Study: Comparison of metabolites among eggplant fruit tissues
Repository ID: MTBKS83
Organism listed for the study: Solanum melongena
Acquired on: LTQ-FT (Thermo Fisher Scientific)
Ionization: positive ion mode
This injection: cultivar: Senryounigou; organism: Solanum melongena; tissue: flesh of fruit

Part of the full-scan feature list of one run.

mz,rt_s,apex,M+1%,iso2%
235.181,685,4.7e3,-,-
625.276,694,3.0e3,29,-
173.129,697,3.5e3,-,-
1232.797,697,3.4e3,87,-
609.255,700,3.0e3,-,-
235.181,731,5.4e3,16,-
538.128,758,5.8e3,-,-
286.092,770,3.5e3,-,-
380.032,797,4.9e3,24,-
235.180,814,5.9e3,-,-
422.144,817,4.7e3,-,-
235.181,829,5.4e3,-,-
207.113,840,3.5e3,-,-
166.086,842,4.0e3,-,-
207.113,842,3.1e3,-,-
235.180,853,5.7e3,-,-
838.298,872,5.0e3,-,-
235.181,877,5.5e3,-,-
462.107,879,8.1e3,20,-
485.312,879,3.2e3,-,-
251.139,882,9.4e4,4,-
501.271,882,2.7e4,41,-
251.135,882,2.3e4,11,-
251.141,882,1.8e4,6,-
251.131,882,1.6e4,15,-
251.133,882,1.4e4,18,-
252.143,882,1.2e4,-,-
501.254,882,5.4e3,-,-
125.568,882,4.6e3,-,-
501.281,882,4.5e3,-,-
1351.829,882,3.6e3,92,-
1139.654,884,6.9e3,67,-
378.039,886,3.5e3,-,-
354.118,932,5.9e3,-,-
603.219,935,4.7e3,33,-
660.171,937,1.2e5,25,2
660.186,937,1.6e4,26,18
330.078,937,4.9e3,-,-
330.082,937,4.8e3,-,-
330.086,937,3.8e3,-,-
